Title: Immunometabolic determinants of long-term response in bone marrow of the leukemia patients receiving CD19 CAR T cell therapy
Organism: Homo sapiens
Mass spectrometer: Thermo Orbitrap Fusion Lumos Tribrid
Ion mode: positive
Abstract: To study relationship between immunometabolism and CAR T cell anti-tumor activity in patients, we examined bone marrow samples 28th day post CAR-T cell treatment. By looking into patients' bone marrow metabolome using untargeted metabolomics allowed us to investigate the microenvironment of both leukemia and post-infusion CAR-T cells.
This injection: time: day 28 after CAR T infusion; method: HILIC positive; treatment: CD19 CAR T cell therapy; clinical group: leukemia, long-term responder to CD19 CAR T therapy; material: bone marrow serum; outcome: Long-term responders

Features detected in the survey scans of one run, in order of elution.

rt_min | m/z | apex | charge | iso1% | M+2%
5.68 | 130.0611 | 1.6e6 | - | - | -
5.68 | 236.1761 | 2.1e5 | - | - | -
5.69 | 336.1919 | 1.8e5 | - | - | -
5.69 | 308.2797 | 1.8e5 | - | - | -
5.70 | 248.0754 | 1.9e6 | 1 | 9 | -
5.70 | 284.1467 | 1.1e6 | 1 | 12 | -
5.70 | 181.0285 | 7.3e5 | - | - | -
5.70 | 118.0862 | 4.7e5 | - | - | -
5.70 | 274.2013 | 4.4e5 | - | - | -
5.70 | 200.9966 | 3.1e5 | - | - | -
5.70 | 158.0124 | 2.1e5 | - | - | -
5.70 | 227.1279 | 2.0e5 | - | - | -
5.70 | 264.0494 | 1.8e5 | - | - | -
5.70 | 100.1121 | 1.7e5 | - | - | -
5.70 | 122.0812 | 1.6e5 | - | - | -
5.71 | 124.0869 | 1.6e6 | - | - | -
5.71 | 140.0019 | 1.1e6 | - | - | -
5.71 | 199.0012 | 7.9e5 | - | - | -
5.71 | 196.1444 | 2.5e5 | - | - | -
5.71 | 234.1967 | 2.0e5 | - | - | -
5.71 | 179.0353 | 2.0e5 | - | - | -
5.71 | 240.1020 | 1.9e5 | - | - | -
5.72 | 158.1539 | 1.4e6 | 1 | 10 | -
5.72 | 157.9746 | 1.9e5 | - | - | -
5.72 | 139.9879 | 1.7e5 | - | - | -
5.73 | 479.2287 | 4.3e5 | - | - | -
5.73 | 144.9822 | 3.4e5 | - | - | -
5.73 | 352.3057 | 1.7e5 | - | - | -
5.73 | 467.3478 | 1.6e6 | 1 | 25 | -
5.73 | 339.2682 | 7.1e5 | - | - | -
5.73 | 105.1037 | 5.7e5 | - | - | -
5.73 | 508.3740 | 4.1e5 | - | - | -
5.73 | 330.2276 | 4.0e5 | - | - | -
5.73 | 74.0981 | 2.6e5 | - | - | -
5.73 | 488.2768 | 2.5e5 | - | - | -
5.73 | 494.2854 | 2.3e5 | - | - | -
5.73 | 302.1963 | 1.9e5 | - | - | -
5.74 | 151.0866 | 1.3e6 | - | - | -
5.74 | 178.2872 | 4.3e5 | - | - | -
5.75 | 526.2642 | 7.4e5 | - | - | -
5.75 | 463.2328 | 5.7e5 | - | - | -
5.75 | 88.0757 | 4.3e5 | - | - | -
5.75 | 271.1653 | 3.6e5 | - | - | -
5.75 | 178.2911 | 3.0e5 | - | - | -
5.75 | 293.1477 | 1.9e5 | - | - | -
5.76 | 207.2066 | 3.1e5 | - | - | -
5.76 | 102.9756 | 1.8e5 | - | - | -
5.77 | 585.2701 | 1.2e6 | 1 | 38 | -
5.77 | 332.2432 | 8.2e5 | - | - | -
5.77 | 581.2397 | 1.8e5 | - | - | -
5.78 | 190.0498 | 3.5e5 | - | - | -
5.78 | 284.1857 | 2.8e5 | - | - | -
5.78 | 283.1077 | 2.8e5 | - | - | -
5.78 | 584.2617 | 2.5e5 | - | - | -
5.78 | 243.1836 | 2.1e5 | - | - | -
5.79 | 272.1857 | 2.7e5 | - | - | -
5.80 | 120.0807 | 6.0e5 | - | - | -
5.80 | 328.2120 | 2.6e5 | - | - | -
5.80 | 512.3519 | 1.6e5 | - | - | -
5.81 | 85.0284 | 1.8e5 | - | - | -
5.82 | 83.0603 | 8.0e5 | - | - | -
5.82 | 532.2513 | 7.8e5 | 1 | 35 | -
5.82 | 129.1022 | 7.7e5 | 1 | 10 | -
5.82 | 125.1073 | 6.7e5 | - | - | -
5.82 | 156.9840 | 2.9e5 | - | - | -
5.82 | 458.3476 | 2.3e5 | 1 | 31 | -
5.82 | 537.8788 | 2.2e5 | - | - | -
5.82 | 137.1073 | 2.0e5 | - | - | -
5.82 | 180.1020 | 1.9e5 | - | - | -
5.82 | 337.1427 | 1.7e5 | - | - | -
5.82 | 113.0458 | 1.7e5 | - | - | -
5.83 | 124.0869 | 1.5e6 | 1 | 6 | -
5.83 | 301.1185 | 4.0e5 | - | - | -
5.83 | 80.1310 | 3.9e5 | - | - | -
5.83 | 149.0960 | 3.4e5 | 1 | 10 | -
5.83 | 220.1082 | 2.4e5 | - | - | -
5.83 | 261.0676 | 2.1e5 | - | - | -
5.84 | 137.0458 | 5.4e5 | - | - | -
5.84 | 85.0760 | 2.9e5 | - | - | -
5.89 | 115.0865 | 2.0e5 | - | - | -
5.90 | 118.0862 | 2.6e5 | - | - | -
5.91 | 213.1597 | 1.4e6 | 1 | 11 | -
5.91 | 107.0490 | 3.0e5 | - | - | -
5.92 | 330.2276 | 5.9e5 | 1 | 21 | -
5.92 | 258.1701 | 2.8e5 | 1 | 12 | -
5.93 | 106.0861 | 3.0e5 | - | - | -
5.94 | 265.1770 | 1.2e6 | 1 | 14 | -
5.94 | 122.0964 | 2.9e5 | - | - | -
5.94 | 206.1400 | 2.4e5 | 1 | 14 | -
5.94 | 207.1240 | 2.3e5 | 1 | 14 | -
5.95 | 170.1288 | 3.4e5 | 1 | 9 | -
5.95 | 118.0862 | 2.7e5 | - | - | -
5.97 | 156.1131 | 3.4e5 | - | - | -
5.98 | 80.1309 | 2.6e5 | - | - | -
6.01 | 283.0500 | 4.6e5 | - | - | -
6.01 | 393.0505 | 1.7e5 | - | - | -
6.02 | 713.0663 | 1.2e6 | 1 | 9 | 79
6.02 | 177.0436 | 1.2e6 | - | - | -
6.02 | 179.0406 | 1.1e6 | - | - | -
6.02 | 711.0693 | 1.0e6 | 1 | 8 | -
